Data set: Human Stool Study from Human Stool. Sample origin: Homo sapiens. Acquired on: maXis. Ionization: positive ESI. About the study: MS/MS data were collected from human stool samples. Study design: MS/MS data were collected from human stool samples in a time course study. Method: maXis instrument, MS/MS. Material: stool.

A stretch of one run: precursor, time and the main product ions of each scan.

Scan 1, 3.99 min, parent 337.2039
120.080 (7)
129.102 (82)
130.065 (36)
130.104 (7)
132.081 (27)
141.101 (20)
142.065 (8)
147.113 (7)
157.133 (24)
158.059 (6)
159.091 (100)
160.094 (10)
169.095 (6)
170.059 (49)
171.064 (6)
186.123 (31)
199.085 (9)
204.133 (7)
224.102 (6)
229.153 (6)
246.180 (13)
303.201 (10)

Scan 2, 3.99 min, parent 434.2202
110.072 (94)
120.081 (100)
129.103 (72)
141.100 (47)
143.118 (30)
156.077 (22)
166.061 (33)
169.096 (22)
170.092 (37)
173.128 (22)
181.107 (26)
183.113 (25)
186.122 (30)
201.123 (23)
209.102 (73)
215.138 (26)
219.128 (21)
235.152 (24)
298.133 (21)
322.183 (39)
330.127 (34)
377.193 (22)

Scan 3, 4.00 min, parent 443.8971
103.055 (10)
110.072 (28)
120.081 (100)
121.085 (9)
130.065 (6)
130.086 (7)
132.081 (11)
144.081 (25)
147.113 (6)
157.061 (10)
157.133 (16)
159.092 (84)
160.095 (6)
170.060 (8)
175.071 (7)
181.107 (7)
203.069 (12)
209.102 (13)
223.155 (7)
245.091 (59)
260.086 (10)
262.117 (11)

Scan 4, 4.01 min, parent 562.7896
110.072 (26)
120.081 (16)
138.067 (4)
141.101 (3)
169.096 (7)
187.107 (100)
188.110 (9)
209.101 (5)
223.154 (6)
236.149 (3)
251.150 (6)
262.129 (12)
280.139 (74)
281.142 (13)
288.153 (4)
298.139 (8)
322.186 (4)
365.228 (8)
393.224 (22)
394.225 (5)
417.209 (3)
445.204 (3)

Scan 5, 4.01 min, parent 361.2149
103.054 (13)
106.051 (17)
120.081 (77)
129.103 (100)
130.065 (28)
139.087 (13)
152.144 (25)
172.075 (14)
175.086 (32)
181.095 (14)
197.163 (20)
200.069 (43)
217.097 (20)
224.175 (25)
234.122 (31)
245.091 (12)
270.179 (16)
276.169 (13)
286.154 (41)
311.137 (30)
314.150 (33)
356.160 (31)

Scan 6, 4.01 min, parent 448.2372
110.072 (4)
120.081 (11)
130.065 (8)
132.081 (17)
141.102 (5)
144.080 (28)
145.085 (5)
157.133 (29)
159.091 (100)
160.094 (14)
170.059 (12)
173.127 (3)
185.128 (7)
203.082 (9)
245.091 (73)
246.094 (15)
251.113 (4)
262.118 (14)
263.118 (4)
269.124 (7)
286.149 (5)
371.202 (4)

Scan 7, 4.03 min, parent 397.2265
120.081 (24)
128.107 (8)
129.103 (70)
130.105 (4)
173.129 (100)
174.131 (8)
184.107 (9)
186.127 (4)
201.122 (8)
203.138 (4)
209.092 (22)
226.118 (30)
231.149 (6)
233.164 (12)
244.128 (27)
258.159 (8)
261.159 (5)
295.164 (7)
304.165 (11)
363.201 (5)
373.185 (13)
391.196 (16)

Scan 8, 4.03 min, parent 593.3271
110.070 (99)
120.081 (100)
129.103 (63)
131.079 (28)
143.118 (47)
157.133 (28)
159.092 (28)
171.111 (30)
173.126 (52)
187.108 (73)
188.112 (26)
209.100 (32)
213.086 (38)
223.156 (41)
226.114 (46)
227.100 (27)
244.131 (42)
246.176 (31)
286.138 (31)
308.170 (32)
320.123 (27)
373.175 (27)

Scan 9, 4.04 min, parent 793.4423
129.103 (48)
173.128 (21)
201.123 (17)
226.118 (25)
244.129 (74)
245.131 (7)
316.149 (16)
391.196 (9)
444.244 (28)
445.245 (7)
478.300 (9)
504.278 (6)
563.316 (11)
573.301 (19)
574.303 (6)
591.312 (52)
592.315 (17)
593.322 (8)
676.399 (7)
704.396 (30)
705.398 (11)
793.444 (100)

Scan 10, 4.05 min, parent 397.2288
120.082 (30)
128.107 (10)
129.103 (67)
130.105 (6)
173.129 (100)
174.131 (8)
184.108 (9)
186.127 (5)
201.122 (8)
203.138 (4)
209.092 (23)
226.118 (30)
231.148 (6)
233.164 (13)
244.129 (32)
258.159 (9)
261.159 (4)
295.165 (6)
304.164 (12)
363.201 (7)
373.186 (12)
391.197 (17)

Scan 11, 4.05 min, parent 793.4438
129.102 (55)
173.128 (24)
201.123 (18)
226.118 (32)
244.128 (72)
245.130 (9)
316.148 (15)
391.195 (10)
444.243 (29)
445.244 (10)
478.300 (11)
504.280 (7)
563.316 (14)
573.301 (21)
574.301 (6)
591.312 (51)
592.314 (22)
593.321 (10)
676.399 (7)
704.393 (32)
705.396 (13)
793.443 (100)

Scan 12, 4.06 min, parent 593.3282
110.072 (54)
120.080 (72)
129.103 (43)
141.100 (27)
173.128 (83)
185.164 (27)
187.107 (100)
201.123 (63)
209.100 (43)
209.135 (32)
212.099 (32)
226.123 (34)
231.117 (23)
233.163 (29)
235.106 (52)
244.128 (60)
247.133 (29)
251.148 (39)
263.102 (25)
373.190 (37)
563.345 (26)
576.247 (24)
